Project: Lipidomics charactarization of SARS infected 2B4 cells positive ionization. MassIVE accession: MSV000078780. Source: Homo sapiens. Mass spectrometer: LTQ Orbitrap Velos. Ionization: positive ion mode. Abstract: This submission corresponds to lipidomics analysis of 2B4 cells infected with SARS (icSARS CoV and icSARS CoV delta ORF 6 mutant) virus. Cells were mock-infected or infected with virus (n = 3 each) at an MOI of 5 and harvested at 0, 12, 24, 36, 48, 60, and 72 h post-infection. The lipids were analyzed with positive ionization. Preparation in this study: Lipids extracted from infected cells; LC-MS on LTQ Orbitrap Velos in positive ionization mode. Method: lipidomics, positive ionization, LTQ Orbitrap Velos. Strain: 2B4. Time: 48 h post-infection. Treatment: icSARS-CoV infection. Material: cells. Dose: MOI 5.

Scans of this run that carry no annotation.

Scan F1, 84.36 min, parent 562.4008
ProductMz: 545.5238; 544.5980; 520.3604; 518.2288; 503.4093; 502.0334; 500.5885; 498.4455; 495.1336; 485.4687; 482.6908; 478.1664; 473.5021; 443.2232; 437.8824; 421.4240; 415.5053; 408.5017; 404.3359; 400.2517; 392.4227; 388.4089; 355.3353; 313.1634; 306.2951; 304.1576; 279.2222; 265.2688; 264.2465; 255.2522; 250.1945; 246.7944; 245.2618; 210.0041; 199.1190; 189.1486
relative abundance: 36; 100; 10; 13; 24; 12; 11; 15; 8; 8; 8; 9; 11; 9; 13; 12; 15; 9; 8; 9; 7; 9; 16; 9; 10; 15; 10; 8; 14; 9; 11; 10; 8; 7; 10; 12

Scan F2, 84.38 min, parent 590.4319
ProductMz: 573.5433; 572.5298; 555.9767; 550.1743; 531.0816; 529.9897; 514.4352; 476.9471; 474.9041; 466.1928; 464.5013; 462.2224; 453.2614; 447.3466; 427.5103; 399.4052; 379.2329; 335.3578; 309.3515; 308.3447; 255.3110; 237.0227; 221.1575; 151.1461
relative abundance: 100; 19; 4; 2; 3; 5; 3; 3; 5; 2; 6; 2; 2; 3; 3; 3; 5; 7; 2; 6; 3; 2; 3; 2

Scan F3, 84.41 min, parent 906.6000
ProductMz: 889.7939; 862.8565; 861.6908; 849.0667; 846.9067; 821.7438; 820.7500; 819.6013; 782.7362; 770.7354; 769.6268; 747.5425; 677.7593; 663.7145; 651.5588; 650.7565; 646.5745; 635.8386; 634.7731; 625.7444; 624.6064; 623.7305; 607.7407; 606.6973; 605.6927; 578.6796; 577.6937; 549.5656; 524.6202; 512.7779; 444.2797; 355.4267; 287.0174; 283.0759; 252.1440; 221.1671
relative abundance: 30; 11; 12; 16; 8; 100; 8; 7; 16; 23; 7; 15; 10; 12; 17; 8; 75; 12; 6; 8; 19; 6; 68; 12; 44; 27; 23; 10; 11; 11; 6; 10; 9; 11; 11; 11

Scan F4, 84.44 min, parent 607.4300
ProductMz: 599.4221; 598.7678; 591.3542; 590.5178; 589.6144; 552.5773; 551.3860; 550.4092; 547.4510; 532.6097; 495.3624; 471.2803; 342.3903; 323.3447; 322.3831; 321.3682; 297.1186; 270.1137; 268.2990; 267.3135; 265.2958; 257.2968; 248.2622; 165.0653; 149.1884; 137.1672; 135.0760
relative abundance: 2; 2; 5; 4; 8; 3; 100; 5; 3; 4; 10; 3; 4; 6; 7; 4; 3; 3; 4; 11; 20; 2; 6; 2; 2; 6; 2

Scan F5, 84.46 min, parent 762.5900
ProductMz: 745.7488; 744.5978; 727.6077; 719.6226; 704.5989; 702.5679; 650.5900; 627.5853; 621.5869; 577.4928; 519.5687; 506.4168; 476.3964; 437.1844; 434.4449; 410.8549; 385.3140; 326.3235; 186.0685; 185.0437; 184.0364
relative abundance: 6; 4; 3; 3; 3; 2; 2; 2; 7; 24; 3; 6; 4; 2; 2; 2; 2; 2; 17; 23; 100

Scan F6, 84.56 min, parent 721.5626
ProductMz: 704.5092; 703.7823; 702.0377; 679.6714; 665.4661; 663.3638; 662.5958; 661.4918; 607.2436; 606.5300; 605.5039; 604.3565; 603.2316; 601.4464; 597.5826; 595.3240; 593.0424; 581.3838; 580.6022; 577.1413; 547.6045; 536.5511; 533.5703; 492.5302; 470.0465; 469.4464; 466.1129; 464.4998; 459.4501; 443.3244; 420.9858; 401.1432; 186.0721; 185.1519; 184.0820
relative abundance: 33; 19; 9; 9; 3; 5; 4; 49; 2; 100; 5; 3; 4; 7; 25; 81; 2; 4; 4; 6; 6; 5; 5; 3; 4; 7; 3; 2; 2; 2; 5; 7; 9; 4; 91

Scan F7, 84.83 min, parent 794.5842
ProductMz: 794.5892; 777.7168; 776.5337; 750.7626; 748.5038; 735.6349; 690.2947; 653.5393; 652.4217; 614.5939; 601.6147; 589.8022; 577.6052; 563.6166; 552.6615; 551.6364; 549.5571; 548.5510; 537.5439; 535.6099; 524.0743; 523.4511; 522.3582; 521.4603; 509.3278; 495.4924; 464.2502; 459.2088; 457.2643; 438.3511; 437.3187; 273.8197; 236.1177; 208.0913; 198.9822; 183.9995
relative abundance: 55; 23; 13; 3; 6; 39; 3; 67; 3; 5; 4; 4; 5; 9; 3; 19; 45; 3; 20; 21; 5; 100; 4; 48; 13; 12; 11; 13; 12; 7; 7; 6; 3; 3; 9; 54

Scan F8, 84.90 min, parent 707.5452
ProductMz: 690.8087; 689.8188; 669.7968; 662.4819; 647.5441; 592.6429; 583.6917; 581.4128; 580.4324; 566.6610; 561.5953; 465.3966; 447.3420; 441.4905; 437.3588; 413.4155; 351.3801; 283.3256; 186.0793; 185.1240; 183.9954
relative abundance: 8; 8; 3; 3; 10; 11; 5; 11; 3; 3; 6; 3; 4; 2; 5; 4; 7; 2; 3; 21; 100

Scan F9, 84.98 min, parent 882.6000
ProductMz: 865.6095; 864.8890; 863.9774; 847.6967; 833.8052; 824.8094; 823.8539; 822.6578; 822.0410; 797.7855; 796.9117; 795.7413; 756.0870; 741.1745; 697.5934; 693.5328; 640.7428; 626.7922; 625.5306; 622.6053; 621.5960; 614.6118; 609.9347; 607.6860; 602.6249; 600.6387; 599.6484; 581.6668; 580.3810; 577.4895; 553.5654; 503.3517; 288.1829; 287.0329; 283.0665; 269.1437
relative abundance: 12; 16; 5; 5; 5; 8; 17; 9; 9; 15; 6; 11; 5; 12; 7; 5; 7; 14; 17; 100; 21; 7; 19; 6; 5; 7; 32; 13; 17; 6; 6; 5; 5; 39; 20; 5

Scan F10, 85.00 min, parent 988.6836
ProductMz: 955.8954; 947.6335; 930.4300; 926.8976; 912.3986; 910.7324; 904.5084; 903.7319; 901.6568; 843.5371; 841.8188; 836.7380; 808.7873; 795.0293; 770.4823; 717.8491; 713.4502; 704.1671; 691.7744; 689.8669; 663.7239; 655.8773; 633.7643; 631.0497; 605.5960; 603.8062; 602.5942; 601.6241; 589.6060; 577.6972; 353.1892; 322.2588; 313.2043; 307.1858
relative abundance: 28; 7; 5; 14; 8; 14; 21; 36; 16; 15; 9; 18; 34; 10; 24; 29; 22; 12; 31; 100; 7; 6; 8; 9; 19; 29; 23; 14; 13; 28; 17; 12; 10; 16

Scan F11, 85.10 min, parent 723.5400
ProductMz: 706.8313; 705.6841; 694.2928; 687.5695; 683.1071; 680.8343; 665.5558; 664.5347; 663.7017; 638.3566; 625.5844; 608.5171; 604.2914; 599.6661; 597.5126; 582.6838; 577.5156; 574.5162; 540.6879; 495.4340; 483.4051; 482.4650; 480.7089; 463.5011; 407.3583; 365.3628; 364.3001; 360.2649; 298.6863; 289.2070; 270.7810; 249.2315
relative abundance: 17; 25; 3; 5; 10; 6; 3; 15; 5; 4; 7; 4; 3; 100; 8; 3; 5; 3; 4; 3; 2; 6; 4; 2; 2; 12; 2; 3; 3; 3; 6; 4

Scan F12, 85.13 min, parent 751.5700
ProductMz: 742.6815; 734.8227; 733.8500; 708.8221; 707.5976; 691.4955; 663.8581; 653.7385; 645.4733; 628.4753; 627.5728; 616.4313; 610.6528; 567.7479; 538.3689; 527.0695; 519.5670; 510.5811; 491.4269; 479.1226; 451.8254; 393.3412; 392.4444; 391.3849; 390.3113; 388.3564; 387.3553; 369.3234; 365.3466; 364.2964; 362.1785; 360.2508; 348.2635; 277.3111; 231.1356; 219.2556
relative abundance: 15; 16; 100; 18; 10; 12; 6; 8; 9; 11; 62; 6; 41; 8; 7; 12; 6; 7; 9; 5; 10; 14; 26; 35; 56; 47; 58; 8; 83; 71; 5; 8; 5; 27; 9; 6

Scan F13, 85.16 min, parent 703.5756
ProductMz: 695.4144; 686.6025; 685.6819; 606.5988; 605.5958; 463.2705; 383.2474; 365.2969; 364.2126; 341.3516; 283.2511; 184.0201; 166.0924
relative abundance: 7; 3; 26; 2; 4; 3; 2; 17; 12; 2; 3; 100; 3

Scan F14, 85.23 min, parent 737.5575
ProductMz: 720.6777; 720.0181; 709.5328; 708.2175; 701.8681; 680.4678; 675.3719; 663.7490; 622.5614; 613.7014; 601.5116; 588.4406; 576.6902; 543.5013; 541.7121; 527.8428; 519.5114; 494.5945; 475.3502; 473.3032; 471.2619; 458.2227; 455.2247; 453.4677; 439.3590; 379.4566; 377.4393; 323.2558; 301.3191; 283.3480; 263.2602; 245.0674; 203.2576; 191.0788; 189.1262; 184.1051
relative abundance: 4; 37; 7; 3; 10; 7; 7; 16; 6; 7; 11; 8; 3; 3; 7; 5; 10; 2; 26; 6; 7; 5; 14; 6; 13; 6; 6; 4; 3; 3; 100; 3; 7; 7; 5; 9

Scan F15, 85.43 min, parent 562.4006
ProductMz: 554.1674; 546.1428; 545.4819; 544.5220; 534.5245; 533.3633; 531.5230; 520.8836; 518.5038; 505.4090; 503.4946; 502.4605; 485.6831; 476.5641; 459.2729; 428.4749; 420.4851; 417.6516; 399.4461; 390.3540; 363.4208; 359.1944; 339.2886; 306.1703; 303.3137; 297.3355; 296.3706; 266.2155; 263.2334; 255.1667; 253.1938; 251.1527; 240.0914; 227.2331; 196.0964; 164.1222
relative abundance: 7; 11; 34; 100; 15; 6; 6; 7; 20; 5; 4; 13; 8; 5; 7; 7; 4; 4; 5; 8; 7; 4; 7; 8; 5; 11; 6; 6; 7; 5; 4; 7; 4; 11; 7; 8

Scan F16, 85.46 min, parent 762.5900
ProductMz: 744.9638; 744.0200; 719.5948; 685.6616; 578.5401; 577.6434; 378.3452; 186.0832; 185.0688; 184.0318
relative abundance: 3; 2; 3; 2; 5; 31; 2; 9; 33; 100

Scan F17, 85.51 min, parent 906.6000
ProductMz: 889.8842; 888.7097; 870.6971; 847.7671; 846.5972; 821.6093; 820.6642; 818.7410; 784.5355; 782.7791; 730.7276; 650.4115; 648.7973; 647.3194; 646.6225; 645.6388; 635.7751; 633.7589; 626.7070; 624.6960; 608.7476; 607.5980; 606.6928; 605.7997; 603.6243; 591.5466; 582.5336; 568.5089; 563.7687; 465.3829; 441.3073; 330.0431; 301.0503; 287.0413; 284.1120; 269.0812
relative abundance: 28; 24; 13; 19; 18; 100; 17; 14; 10; 9; 15; 9; 23; 8; 11; 11; 41; 40; 27; 24; 15; 17; 18; 77; 13; 13; 7; 15; 9; 20; 18; 13; 8; 7; 18; 16

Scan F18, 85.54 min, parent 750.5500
ProductMz: 733.6618; 732.7100; 724.4155; 707.5226; 627.6445; 626.6937; 609.6434; 535.6808; 510.3788; 392.3531; 391.1053; 390.2620; 388.4018; 387.3683; 386.3750; 385.3738; 366.3561; 365.3907; 364.2484; 361.4003; 359.3232; 266.3168
relative abundance: 3; 38; 5; 9; 2; 7; 14; 2; 3; 22; 2; 57; 2; 42; 3; 3; 3; 2; 100; 15; 4; 5

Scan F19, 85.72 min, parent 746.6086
ProductMz: 729.8069; 728.9228; 704.6805; 703.5335; 649.6533; 606.3502; 605.5833; 473.1499; 185.0496; 184.0220
relative abundance: 3; 12; 4; 16; 2; 4; 95; 2; 3; 100

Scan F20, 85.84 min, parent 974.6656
ProductMz: 957.9862; 956.9585; 843.6997; 833.7119; 822.7338; 811.6895; 793.5186; 773.5936; 760.5932; 750.6261; 718.8499; 714.7985; 679.3536; 655.7621; 647.8557; 629.4727; 627.6972; 587.1019; 566.6416; 497.3641; 371.2135; 302.9234; 285.2117; 227.1271
relative abundance: 20; 22; 100; 30; 41; 35; 22; 24; 33; 16; 37; 12; 37; 78; 39; 22; 30; 10; 26; 26; 26; 12; 36; 15

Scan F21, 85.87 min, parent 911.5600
ProductMz: 652.3723; 651.6005; 650.7948; 649.5831; 629.6671; 627.4449; 284.0153; 283.0177
relative abundance: 5; 100; 10; 11; 15; 5; 3; 31

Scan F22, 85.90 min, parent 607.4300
ProductMz: 598.5065; 591.4012; 590.3931; 552.1539; 551.3377; 533.6332; 532.6208; 495.3409; 490.2947; 444.8093; 342.3369; 323.3519; 322.3965; 308.3015; 305.3178; 299.0705; 279.3129; 268.3053; 267.2463; 266.2105; 265.2173; 249.2863; 179.1759; 151.1030; 150.0811; 137.1292; 135.0470
relative abundance: 4; 3; 13; 4; 100; 7; 7; 10; 2; 2; 3; 5; 5; 4; 2; 3; 4; 13; 33; 26; 27; 7; 3; 5; 3; 2; 3

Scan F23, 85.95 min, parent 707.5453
ProductMz: 700.2141; 690.6339; 689.6174; 679.2736; 672.1188; 648.3550; 625.6613; 609.5643; 595.7527; 592.4992; 591.1907; 589.5122; 584.6849; 583.5382; 582.0395; 581.4044; 580.4362; 562.6628; 531.6112; 525.0267; 522.3412; 519.2770; 499.0076; 455.2465; 454.3577; 453.3773; 451.3855; 449.2654; 423.3633; 319.3050; 295.0886; 267.2617; 249.2044; 186.1423; 185.1890; 184.0977
relative abundance: 6; 4; 20; 3; 3; 4; 4; 10; 13; 10; 3; 2; 8; 7; 4; 14; 12; 5; 7; 2; 3; 3; 9; 7; 5; 4; 6; 4; 3; 2; 4; 10; 4; 7; 16; 100

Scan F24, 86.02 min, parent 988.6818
ProductMz: 975.2651; 971.9980; 970.8886; 960.2196; 947.8002; 930.6294; 928.5045; 903.6100; 892.8640; 857.6580; 833.8124; 812.0123; 743.8560; 734.9621; 701.7222; 693.1372; 691.7178; 689.7820; 684.2864; 655.6698; 635.7769; 618.6785; 607.2156; 605.9412; 604.6888; 585.4901; 578.5066; 513.4632; 504.6751; 465.1002; 400.3127
relative abundance: 41; 27; 79; 14; 66; 25; 52; 24; 100; 14; 27; 32; 21; 34; 21; 61; 16; 89; 33; 38; 26; 39; 18; 34; 18; 22; 18; 42; 54; 31; 40

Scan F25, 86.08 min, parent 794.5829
ProductMz: 794.5717; 777.6525; 776.6805; 751.6240; 736.6192; 735.6328; 679.4258; 653.6599; 652.7520; 640.8239; 623.5939; 608.9771; 605.6747; 577.5687; 551.5811; 549.5739; 538.7511; 537.4959; 535.4992; 523.5028; 521.5022; 508.6708; 507.5465; 495.5135; 465.2399; 464.3546; 463.2460; 459.2916; 457.9322; 457.2224; 439.1067; 390.4236; 198.9204; 186.0944; 185.0840; 184.0979
relative abundance: 43; 18; 12; 4; 8; 46; 3; 100; 4; 3; 5; 3; 4; 9; 23; 26; 7; 16; 15; 79; 52; 2; 6; 14; 6; 3; 6; 8; 3; 10; 2; 4; 3; 4; 3; 47

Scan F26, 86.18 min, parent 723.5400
ProductMz: 706.5580; 705.7386; 681.6064; 675.7867; 664.5787; 663.5793; 655.4933; 626.5198; 625.6809; 618.1650; 617.1158; 608.5123; 600.5235; 599.6569; 597.5172; 596.4633; 593.3981; 587.4485; 575.4402; 495.4225; 471.3859; 441.4656; 365.2905; 364.2726; 359.2252; 357.3472; 348.2711; 341.3965; 337.1730; 301.2265; 272.1835; 249.2607
relative abundance: 36; 12; 2; 2; 12; 8; 3; 2; 12; 2; 7; 10; 3; 100; 14; 4; 2; 4; 3; 3; 4; 2; 5; 11; 3; 2; 3; 3; 3; 3; 3; 9

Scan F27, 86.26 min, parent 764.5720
ProductMz: 759.1049; 747.5616; 746.8768; 745.8734; 737.5404; 733.3691; 721.5372; 705.6318; 703.6516; 693.9128; 689.6712; 652.6385; 647.7825; 640.6404; 635.5800; 624.5980; 623.4982; 621.7061; 605.8871; 579.7114; 578.4149; 575.4022; 521.5526; 519.3646; 518.5809; 507.5580; 493.5099; 491.7036; 478.4078; 467.4743; 465.4630; 423.2548; 378.3470; 375.1425; 186.0461; 184.1645
relative abundance: 6; 15; 21; 7; 4; 5; 10; 15; 4; 4; 4; 7; 5; 5; 3; 5; 100; 4; 6; 14; 4; 4; 11; 8; 4; 7; 23; 7; 4; 5; 4; 4; 11; 4; 5; 18

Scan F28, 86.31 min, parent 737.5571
ProductMz: 728.3669; 720.6159; 719.7433; 679.2703; 663.8326; 653.0446; 622.3433; 613.6108; 611.4514; 610.5768; 602.4081; 591.7051; 529.2450; 527.7375; 509.4908; 475.2700; 473.4283; 462.3466; 459.4794; 452.4559; 413.5014; 389.1904; 369.2831; 341.3076; 339.2325; 329.3212; 319.3771; 303.3066; 292.3502; 265.1847; 263.2528; 245.1951; 227.2522; 211.0857; 185.0074; 183.9877
relative abundance: 16; 23; 17; 11; 4; 5; 5; 10; 6; 6; 7; 11; 4; 3; 9; 26; 11; 5; 8; 5; 5; 4; 5; 5; 5; 5; 7; 8; 4; 7; 100; 8; 4; 5; 3; 10

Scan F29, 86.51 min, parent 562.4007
ProductMz: 553.8600; 545.4174; 544.4983; 540.1391; 520.1738; 503.3762; 485.3446; 484.2635; 478.5045; 475.5153; 471.0740; 461.1617; 459.4293; 458.1325; 436.3017; 399.2798; 393.2144; 345.3500; 339.3618; 319.0964; 299.2013; 284.0471; 283.3431; 282.2734; 280.2505; 279.1790; 273.2060; 269.1453; 264.2178; 263.2788; 255.0837; 250.3167; 241.3000; 225.2820; 210.0278; 133.8592
relative abundance: 32; 67; 100; 22; 9; 14; 11; 9; 8; 12; 7; 21; 17; 13; 9; 37; 18; 7; 7; 8; 8; 10; 8; 8; 8; 17; 21; 11; 17; 41; 13; 21; 9; 10; 9; 15

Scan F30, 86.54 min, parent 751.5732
ProductMz: 745.2465; 733.6262; 732.7718; 709.5387; 691.7809; 655.6668; 654.4661; 653.6380; 651.5667; 650.5548; 639.5897; 627.7497; 613.5416; 610.4910; 609.6057; 603.8035; 588.5828; 563.4263; 507.5156; 494.5602; 466.3966; 393.3307; 392.3746; 391.3032; 390.2750; 388.3839; 387.3494; 367.2660; 366.3203; 365.3191; 364.3711; 362.2328; 361.3319; 357.2061; 266.2314; 231.2329
relative abundance: 7; 66; 6; 10; 7; 6; 8; 9; 12; 10; 6; 54; 6; 20; 7; 9; 7; 10; 7; 11; 6; 39; 26; 61; 100; 83; 33; 15; 9; 80; 52; 12; 13; 6; 8; 6

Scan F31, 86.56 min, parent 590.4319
ProductMz: 581.6608; 573.4757; 572.3808; 559.7058; 555.4012; 530.6282; 529.8784; 518.1053; 503.2861; 491.2719; 476.3870; 459.8025; 439.6771; 427.8721; 371.2476; 313.3112; 310.1907; 307.3548; 280.2909; 252.3004; 235.2042; 163.1698; 133.0269
relative abundance: 14; 100; 18; 3; 4; 3; 6; 8; 4; 3; 4; 3; 7; 3; 3; 4; 2; 3; 2; 2; 2; 2; 4

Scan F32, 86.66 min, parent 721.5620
ProductMz: 712.5895; 704.5386; 703.7361; 680.2021; 679.6019; 678.5529; 677.1412; 676.4187; 663.7644; 661.6805; 660.7198; 643.8097; 631.8701; 623.6466; 621.4980; 617.5988; 616.3417; 609.0689; 607.0126; 606.4009; 597.5740; 596.5222; 595.4799; 592.4829; 589.7659; 580.6583; 575.5922; 534.6662; 469.4442; 468.7275; 383.7418; 377.3583; 295.2678; 284.3135; 185.1079; 184.0134
relative abundance: 12; 32; 21; 3; 3; 3; 6; 5; 3; 20; 4; 4; 5; 7; 10; 6; 4; 4; 5; 74; 30; 3; 98; 4; 5; 18; 5; 6; 16; 6; 8; 5; 4; 4; 20; 100

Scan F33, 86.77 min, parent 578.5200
ProductMz: 570.1774; 569.5562; 561.5026; 560.5366; 543.3170; 535.0895; 533.6510; 522.5944; 491.3990; 483.2677; 453.5148; 342.3803; 322.2814; 321.2929; 304.2323; 298.2152; 294.3425; 270.1699; 268.2564; 266.1936; 265.2042; 263.0912; 251.2760; 248.2296; 247.2858; 240.2959; 239.2016; 238.2532; 237.2370; 165.1746; 164.1699; 163.1956; 160.9878; 159.0507; 151.1212; 135.1467
relative abundance: 19; 18; 17; 26; 5; 5; 5; 10; 16; 6; 15; 7; 33; 14; 12; 6; 8; 6; 5; 77; 100; 7; 6; 17; 21; 31; 52; 15; 6; 11; 6; 6; 5; 6; 6; 9

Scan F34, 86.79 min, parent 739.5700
ProductMz: 739.5746; 721.5548; 709.7043; 697.7103; 696.6723; 680.5433; 676.5391; 665.8350; 652.6398; 646.4263; 641.4593; 605.7617; 604.5375; 603.6461; 598.5503; 578.5681; 549.6810; 529.8290; 519.3163; 475.3792; 457.4171; 455.2587; 419.2827; 401.3377; 379.4074; 378.3520; 361.2602; 321.3537; 303.2409; 285.2636; 265.2697; 257.0884; 247.2046; 215.1811; 211.0258; 154.9695
relative abundance: 100; 5; 3; 2; 2; 3; 2; 2; 3; 4; 2; 2; 3; 61; 4; 2; 2; 4; 4; 15; 6; 2; 11; 18; 4; 3; 2; 13; 25; 7; 30; 2; 10; 2; 12; 5

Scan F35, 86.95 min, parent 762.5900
ProductMz: 745.6517; 744.6160; 719.6870; 661.6655; 621.6179; 577.5904; 506.3867; 497.3773; 491.5724; 378.2700; 186.0832; 185.0154; 184.0401
relative abundance: 6; 6; 9; 2; 5; 42; 2; 3; 4; 8; 17; 19; 100

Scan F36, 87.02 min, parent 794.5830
ProductMz: 777.6153; 776.5399; 735.6461; 734.7842; 671.6915; 653.6635; 635.9374; 631.8877; 623.7403; 622.5706; 614.6947; 611.6102; 609.7783; 607.6687; 577.7148; 564.5267; 563.4606; 551.6960; 550.3171; 549.5723; 537.6118; 535.5492; 523.5640; 522.4473; 521.4518; 509.4943; 495.5529; 464.3937; 459.3153; 458.2316; 457.2877; 441.4523; 437.2896; 350.3441; 309.3046; 184.0189
relative abundance: 24; 16; 44; 4; 6; 79; 4; 3; 5; 6; 4; 6; 5; 11; 3; 4; 10; 16; 4; 40; 12; 17; 100; 6; 33; 6; 17; 4; 12; 3; 9; 6; 13; 5; 3; 68

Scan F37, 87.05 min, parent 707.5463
ProductMz: 705.1976; 689.8762; 671.8472; 651.5593; 648.0126; 592.4564; 586.7571; 583.5296; 581.4182; 580.5057; 566.5682; 561.6204; 553.6708; 551.6440; 541.5627; 539.5515; 494.3608; 476.1054; 458.1696; 456.4810; 454.0212; 438.1255; 429.2889; 401.4046; 397.4453; 310.2520; 301.2108; 271.1418; 269.2045; 185.1677; 184.0479
relative abundance: 5; 14; 5; 3; 8; 9; 15; 16; 13; 2; 6; 12; 3; 3; 4; 3; 5; 5; 4; 2; 2; 2; 3; 5; 2; 3; 3; 2; 2; 14; 100

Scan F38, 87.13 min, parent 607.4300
ProductMz: 598.5831; 590.9274; 589.4824; 552.6013; 551.3727; 550.7650; 532.5681; 514.8312; 495.2782; 459.3477; 428.0716; 415.4396; 342.4068; 341.3834; 326.2284; 323.3965; 322.3171; 321.3478; 268.2862; 267.2979; 266.2731; 265.2944; 249.1855; 248.3040; 247.2843; 196.1293; 173.1508; 136.9798
relative abundance: 5; 3; 11; 3; 100; 8; 7; 3; 11; 4; 2; 2; 3; 3; 3; 4; 12; 8; 14; 28; 25; 32; 2; 4; 6; 3; 3; 4

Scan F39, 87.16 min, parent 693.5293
ProductMz: 676.6409; 675.6967; 637.5191; 634.5142; 629.6812; 606.5724; 595.6064; 581.6125; 547.6546; 542.5087; 538.5089; 536.3975; 488.5501; 455.4320; 444.1141; 439.2792; 437.2798; 407.4058; 386.1514; 373.3278; 369.3839; 347.3602; 323.1488; 311.3027; 310.1895; 309.3173; 306.6945; 281.1725; 233.2545; 231.2188; 184.0813; 160.0868
relative abundance: 49; 84; 23; 44; 10; 8; 19; 30; 6; 15; 15; 15; 5; 15; 25; 13; 20; 9; 24; 15; 10; 7; 14; 9; 16; 38; 22; 11; 8; 15; 100; 6

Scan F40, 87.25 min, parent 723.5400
ProductMz: 706.8082; 705.6736; 704.8547; 680.7396; 679.6695; 665.3505; 664.6379; 626.8360; 625.5932; 608.5756; 607.6607; 603.7654; 599.6416; 597.4188; 591.5534; 577.6413; 511.4938; 483.0422; 467.4625; 404.1371; 365.3583; 364.1578; 360.2177; 304.1412; 298.8510; 249.1040; 184.0816
relative abundance: 27; 18; 3; 5; 3; 2; 9; 2; 15; 3; 5; 4; 100; 5; 3; 6; 2; 2; 2; 2; 8; 6; 5; 2; 3; 3; 3
